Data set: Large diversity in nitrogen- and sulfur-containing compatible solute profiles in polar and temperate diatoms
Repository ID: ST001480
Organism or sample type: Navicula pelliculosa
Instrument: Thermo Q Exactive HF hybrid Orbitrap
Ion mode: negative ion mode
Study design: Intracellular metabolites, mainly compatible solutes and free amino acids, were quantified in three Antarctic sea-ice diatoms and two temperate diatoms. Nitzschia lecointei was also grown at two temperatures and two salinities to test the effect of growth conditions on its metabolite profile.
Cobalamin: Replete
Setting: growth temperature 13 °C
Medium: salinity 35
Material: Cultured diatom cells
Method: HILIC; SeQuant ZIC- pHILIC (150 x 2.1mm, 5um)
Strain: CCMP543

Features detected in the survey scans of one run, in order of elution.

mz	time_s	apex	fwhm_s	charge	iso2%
167.057	174	1.1e5	12	-	-
130.040	175	4.0e5	8	-	-
173.083	175	1.8e5	14	-	-
61.009	175	1.1e5	7	-	-
115.003	176	1.1e5	20	-	-
60.869	177	5.2e5	15	-	-
105.045	178	5.4e5	13	-	-
121.051	178	4.5e5	15	-	-
134.035	178	4.1e5	10	-	-
68.013	178	4.0e5	6	-	-
171.067	178	3.9e5	15	-	-
82.029	178	3.8e5	10	-	-
110.035	178	3.4e5	10	-	-
81.045	178	3.4e5	10	-	-
111.055	178	3.1e5	10	-	-
186.078	178	3.0e5	12	-	-
95.024	178	2.5e5	15	-	-
65.997	178	2.5e5	11	-	-
124.051	178	2.3e5	14	-	-
198.078	178	2.2e5	8	-	-
108.056	178	2.1e5	11	-	-
149.046	178	2.0e5	8	-	-
135.067	178	1.5e5	7	-	-
134.071	178	1.4e5	9	-	-
162.078	178	1.3e5	8	-	-
283.637	178	1.1e5	45	-	-
88.039	178	1.0e5	12	-	-
137.940	178	8.7e4	6	-	-
60.978	179	2.3e5	19	-	-
137.035	179	9.5e4	9	-	-
185.082	179	9.1e4	10	-	-
136.051	180	3.7e5	11	-	-
148.051	180	3.3e5	14	-	-
122.035	180	2.4e5	8	-	-
138.066	180	2.3e5	12	-	-
108.019	180	2.0e5	10	-	-
99.019	180	1.9e5	19	-	-
97.040	180	1.9e5	12	-	-
107.024	180	1.8e5	21	-	-
96.056	180	1.6e5	10	-	-
177.078	180	1.6e5	7	-	-
123.055	181	3.4e5	10	-	-
150.066	181	2.7e5	12	-	-
100.039	181	1.0e5	7	-	-
138.019	182	1.4e5	8	-	-
60.973	184	1.3e5	7	-	-
60.982	184	5.0e5	6	-	-
107.043	184	3.8e5	4	-	-
114.019	184	1.7e5	14	-	-
163.062	185	2.0e5	14	-	-
60.957	186	2.9e5	61	-	-
60.979	186	2.6e5	20	-	-
100.985	186	1.8e5	30	-	-
82.953	187	5.5e5	29	-	-
61.006	187	1.6e5	7	-	-
84.950	188	2.9e5	24	-	-
214.080	189	2.5e5	17	-	-
325.185	189	1.9e5	75	-	-
146.024	189	1.3e5	9	-	-
61.115	190	6.2e5	40	-	-
169.098	190	1.2e5	8	-	-
172.957	191	1.4e5	44	-	-
115.039	191	1.3e5	5	-	-
61.027	192	2.9e5	19	-	-
89.023	192	1.0e5	27	-	-
88.039	192	1.0e5	10	-	-
235.121	192	8.7e4	10	-	-
65.013	193	2.6e5	5	-	-
121.051	194	2.6e5	3	-	-
171.067	194	1.7e5	10	-	-
167.057	194	1.0e5	10	-	-
206.163	194	1.0e5	7	-	-
88.003	195	1.5e5	23	-	-
114.935	196	5.5e5	7	-	-
227.472	197	1.8e5	15	-	-
165.019	197	1.4e5	17	-	-
239.140	197	1.4e5	18	-	-
60.980	198	2.9e5	14	-	-
137.940	198	1.4e5	18	-	-
61.017	200	5.2e5	5	-	-
206.163	201	1.4e5	15	-	-
213.074	202	2.1e5	7	-	-
96.008	202	1.2e5	7	-	-
115.003	202	1.1e5	7	-	-
60.958	203	2.7e5	8	-	-
107.024	203	1.2e5	7	-	-
168.049	204	1.0e5	10	-	-
117.018	204	1.0e5	7	-	-
215.092	206	8.8e4	8	-	-
60.979	207	2.9e5	21	-	-
87.008	208	3.9e5	37	-	-
130.040	210	2.8e5	9	-	-
60.973	210	1.8e5	25	-	-
116.933	210	3.4e5	62	-	-
61.027	210	2.9e5	7	-	-
64.000	210	1.6e5	14	-	-
89.023	212	1.5e5	6	-	-
74.993	212	1.3e5	8	-	-
65.013	214	5.8e5	6	-	-
227.469	215	2.2e5	33	-	-
99.019	215	1.0e5	11	-	-
71.013	216	2.5e5	73	-	-
68.013	216	1.9e5	8	-	-
121.028	216	1.6e5	18	-	-
150.066	216	1.5e5	10	-	-
163.062	216	1.2e5	6	-	-
121.051	218	1.6e5	7	-	-
62.984	220	3.1e5	19	-	-
146.024	220	1.1e5	6	-	-
161.913	222	4.3e5	19	-	-
273.077	222	1.8e5	12	-	-
95.024	222	1.4e5	16	-	-
63.991	223	5.7e5	21	-	-
214.080	223	3.2e5	16	-	-
186.905	223	1.7e5	15	-	-
248.894	223	4.7e5	16	-	-
325.185	223	1.8e5	45	-	-
61.003	224	5.3e5	7	-	-
61.017	224	4.3e5	14	-	-
283.637	225	1.1e5	19	-	-
114.055	225	7.6e4	7	-	-
115.920	226	1.9e5	18	-	-
60.947	227	4.1e5	7	-	-
61.036	227	2.9e5	18	-	-
250.892	227	2.3e5	13	-	-
61.010	227	1.5e5	19	-	-
88.039	227	1.0e5	26	-	-
168.999	229	1.4e5	12	-	-
117.018	229	8.7e4	14	-	-
121.051	230	5.6e5	8	-	-
171.067	230	5.4e5	10	-	-
157.051	230	5.1e5	8	-	-
162.067	230	1.7e5	8	-	-
215.092	230	9.9e4	7	-	-
105.045	231	6.3e5	8	-	-
136.051	231	3.4e5	8	-	-
150.066	231	3.0e5	11	-	-
141.001	231	1.9e5	48	-	-
115.039	231	1.7e5	47	-	-
99.019	231	1.7e5	18	-	-
138.066	231	1.6e5	9	-	-
114.935	232	5.5e5	15	-	-
84.008	232	1.8e5	67	-	-
112.998	232	1.5e5	25	-	-
131.035	233	6.3e5	6	-	-
92.024	233	6.0e5	7	-	-
118.040	233	5.7e5	10	-	-
134.035	233	4.5e5	6	-	-
159.067	233	4.3e5	7	-	-
147.067	233	4.2e5	7	-	-
163.062	233	4.0e5	11	-	-
123.055	233	3.9e5	11	-	-
148.051	233	3.8e5	10	-	-
82.029	233	3.5e5	12	-	-
186.078	233	3.3e5	10	-	-
68.013	233	3.3e5	13	-	-
124.051	233	3.1e5	5	-	-
65.997	233	3.0e5	9	-	-
122.035	233	2.7e5	10	-	-
81.045	233	2.4e5	14	-	-
111.055	233	2.2e5	20	-	-
108.056	233	2.0e5	11	-	-
165.078	233	1.2e5	10	-	-
61.005	234	2.1e5	22	-	-
213.074	236	2.3e5	8	-	-
60.958	236	2.0e5	13	-	-
82.040	236	6.6e5	12	-	-
138.019	236	1.0e5	12	-	-
73.028	238	3.3e5	47	-	-
165.019	238	1.4e5	8	-	-
61.027	242	2.9e5	20	-	-
88.003	242	1.3e5	41	-	-
101.060	244	1.6e5	22	-	-
277.145	245	8.7e4	5	-	-
283.637	245	8.5e4	8	-	-
116.933	247	2.8e5	31	-	-
61.027	248	2.9e5	35	-	-
118.040	248	2.0e5	12	-	-
60.974	249	1.7e5	10	-	-
64.000	249	1.7e5	22	-	-
96.008	249	1.7e5	8	-	-
114.935	252	5.9e5	8	-	-
82.040	254	6.4e5	7	-	-
91.029	254	6.3e5	7	-	-
163.062	254	3.6e5	7	-	-
133.051	254	3.6e5	8	-	-
186.078	254	2.1e5	8	-	-
150.067	254	2.0e5	9	-	-
107.024	254	1.8e5	7	-	-
111.019	254	1.2e5	13	-	-
114.055	255	1.1e5	12	-	-
101.023	255	1.1e5	10	-	-
61.027	256	3.0e5	13	-	-
87.008	256	1.0e5	7	-	-
179.087	257	1.7e5	28	-	-
60.974	258	1.4e5	10	-	-
61.009	258	1.3e5	10	-	-
293.176	258	9.8e4	9	-	-
167.057	258	7.2e4	7	-	-
214.080	259	2.3e5	37	-	-
105.045	261	6.1e5	7	-	-
130.040	261	5.2e5	9	-	-
81.045	261	4.9e5	7	-	-
110.035	261	3.8e5	8	-	-
171.067	261	3.5e5	20	-	-
108.056	261	1.8e5	5	-	-
111.055	263	4.5e5	7	-	-
227.468	263	1.7e5	10	-	-
239.140	263	1.2e5	8	-	-
146.024	263	9.4e4	9	-	-
145.051	263	5.8e5	7	-	-
68.013	263	5.7e5	9	-	-
120.056	263	5.6e5	8	-	-
133.051	263	4.8e5	7	-	-
121.051	263	4.8e5	10	-	-
148.051	263	4.4e5	9	-	-
123.055	263	4.3e5	8	-	-
157.051	263	3.6e5	4	-	-
134.035	263	3.5e5	8	-	-
118.040	263	3.0e5	5	-	-
61.017	264	5.2e5	22	-	-
169.098	264	8.8e4	10	-	-
283.638	265	9.2e4	20	-	-
112.998	266	1.7e5	70	-	-
118.040	270	2.6e5	7	-	-
100.985	270	1.6e5	54	-	-
157.012	270	1.1e5	15	-	-
61.115	271	5.5e5	50	-	-
132.056	271	5.4e5	5	-	-
60.869	271	5.3e5	11	-	-
171.102	271	8.8e4	7	-	-
114.935	272	6.1e5	21	-	-
60.978	272	2.2e5	20	-	-
60.957	273	3.4e5	48	-	-
293.176	274	1.4e5	7	-	-
61.004	276	2.0e5	26	-	-
227.465	276	2.0e5	36	-	-
114.055	276	1.2e5	20	-	-
114.019	276	1.9e5	12	-	-
136.051	277	5.0e5	4	-	-
163.062	277	5.0e5	5	-	-
133.051	277	4.7e5	7	-	-
130.040	277	4.6e5	6	-	-
148.051	277	4.5e5	7	-	-
81.045	277	4.2e5	7	-	-
105.045	277	4.0e5	7	-	-
186.078	277	3.4e5	7	-	-
124.051	277	3.3e5	10	-	-
147.067	277	3.0e5	7	-	-
171.067	277	2.9e5	7	-	-
95.024	277	2.9e5	6	-	-
122.035	277	2.5e5	7	-	-
144.056	277	2.1e5	6	-	-
162.078	277	1.9e5	7	-	-
172.062	277	1.8e5	7	-	-
111.055	278	5.7e5	5	-	-
121.051	278	5.1e5	7	-	-
99.019	278	4.6e5	6	-	-
86.024	278	4.4e5	5	-	-
134.035	278	4.1e5	5	-	-
150.067	278	3.9e5	4	-	-
123.055	278	3.8e5	5	-	-
159.067	278	3.5e5	7	-	-
110.035	278	3.0e5	10	-	-
131.035	278	2.9e5	6	-	-
162.067	278	2.8e5	7	-	-
138.066	278	2.8e5	7	-	-
157.051	278	2.4e5	7	-	-
107.024	278	2.3e5	7	-	-
97.040	278	2.1e5	7	-	-
96.008	278	1.6e5	12	-	-
134.071	278	1.5e5	7	-	-
111.019	278	1.3e5	6	-	-
138.019	278	9.8e4	15	-	-
60.974	279	1.6e5	23	-	-
122.967	279	9.0e4	7	-	-
214.081	281	2.6e5	16	-	-
61.998	281	2.2e5	10	-	-
167.057	281	1.0e5	16	-	-
238.128	282	8.7e4	14	-	-
61.008	283	1.6e5	10	-	-
61.027	285	2.8e5	20	-	-
214.081	285	2.4e5	21	-	-
168.049	285	9.3e4	20	-	-
172.957	286	2.0e5	35	-	-
72.992	286	1.2e5	10	-	-
157.051	287	2.4e5	7	-	-
171.067	287	1.8e5	10	-	-
101.023	288	9.6e4	8	-	-
131.035	289	3.1e5	7	-	-
159.067	289	2.2e5	7	-	-
169.098	289	1.2e5	11	-	-
96.008	289	1.1e5	8	-	-
60.957	289	3.2e5	22	-	-
227.468	289	1.8e5	32	-	-
109.040	291	5.6e5	7	-	-
60.869	291	5.5e5	8	-	-
61.036	291	2.2e5	13	-	-
61.009	291	1.5e5	24	-	-
117.055	291	1.1e5	28	-	-
74.993	291	1.1e5	7	-	-
88.003	292	1.4e5	34	-	-
61.003	293	3.4e5	26	-	-
87.008	293	9.7e4	20	-	-
337.907	295	4.1e5	194	-	-
94.000	295	1.2e5	15	-	-
61.004	296	2.7e5	14	-	-
60.974	296	1.7e5	7	-	-
74.990	298	4.0e5	14	-	-
101.060	298	1.5e5	99	-	-
73.028	298	1.1e5	7	-	-
167.057	298	1.1e5	16	-	-
194.905	299	2.4e5	16	-	-
141.001	299	1.5e5	28	-	-
137.940	299	1.4e5	43	-	-
114.055	299	8.3e4	8	-	-
101.023	301	8.5e4	7	-	-
146.024	303	1.2e5	7	-	-
150.066	303	1.2e5	5	-	-
206.163	303	8.6e4	7	-	-
114.935	303	6.0e5	31	-	-
171.012	303	4.0e5	147	-	-
148.051	304	6.4e5	5	-	-
81.045	304	6.3e5	5	-	-
121.051	304	6.0e5	4	-	-
133.051	304	5.8e5	4	-	-
123.055	304	5.7e5	4	-	-
105.045	304	5.6e5	4	-	-
163.062	304	5.6e5	3	-	-
68.013	304	4.9e5	7	-	-
136.051	304	4.8e5	4	-	-
110.035	304	4.4e5	6	-	-
82.029	304	4.4e5	5	-	-
111.055	304	4.4e5	5	-	-
130.040	304	4.2e5	5	-	-
147.067	304	4.2e5	5	-	-
118.040	304	2.9e5	4	-	-
111.019	304	1.5e5	7	-	-
60.869	307	4.9e5	14	-	-
61.027	307	2.8e5	21	-	-
60.957	308	2.6e5	8	-	-
261.097	309	3.4e5	27	-	-
146.024	310	1.2e5	8	-	-
96.008	310	1.2e5	15	-	-
169.098	310	8.8e4	11	-	-
91.029	312	6.5e5	6	-	-
82.040	312	5.2e5	6	-	-
132.056	312	4.9e5	5	-	-
105.045	312	2.9e5	5	-	-
214.080	312	2.3e5	21	-	-
121.051	312	1.8e5	5	-	-
118.040	312	1.8e5	9	-	-
141.001	312	1.4e5	9	-	-
148.051	312	1.4e5	8	-	-
134.035	312	1.3e5	16	-	-
164.071	313	4.2e5	21	-	-
129.038	316	4.4e5	9	-	-
116.933	316	3.6e5	108	-	-
60.957	316	2.5e5	6	-	-
339.904	316	2.4e5	19	-	-
87.008	316	9.4e4	7	-	-
61.027	316	3.1e5	32	-	-
60.975	316	1.3e5	8	-	-
60.974	317	1.8e5	24	-	-
84.008	317	1.7e5	57	-	-
277.145	318	1.4e5	36	-	-
61.036	319	1.9e5	20	-	-
167.057	319	1.0e5	14	-	-
293.176	320	9.7e4	17	-	-
172.957	322	1.0e5	6	-	-
134.046	323	5.4e5	20	-	-
61.010	323	1.5e5	19	-	-
172.121	323	1.2e5	14	-	-
61.005	326	3.0e5	18	-	-
155.009	326	1.5e5	27	-	-
190.009	326	1.4e5	12	-	-
61.017	327	5.4e5	20	-	-
105.045	327	1.6e5	4	-	-
100.985	327	1.4e5	44	-	-
302.001	328	1.5e5	24	-	-
64.000	329	1.3e5	14	-	-
101.023	329	1.3e5	20	-	-
279.060	330	3.5e5	24	-	-
214.081	330	2.2e5	14	-	-
325.185	330	2.0e5	89	-	-
165.019	331	1.7e5	64	-	-
160.061	332	1.7e5	52	-	-
169.098	332	9.4e4	10	-	-
92.024	334	6.2e5	5	-	-
105.045	334	5.0e5	3	-	-
120.056	334	5.0e5	6	-	-
145.051	334	4.9e5	7	-	-
121.051	334	3.6e5	7	-	-
136.051	334	3.3e5	5	-	-
68.013	334	3.3e5	8	-	-
134.035	334	3.2e5	4	-	-
163.062	334	3.1e5	4	-	-
82.029	334	2.9e5	4	-	-
133.051	334	2.5e5	7	-	-
148.051	334	2.3e5	6	-	-
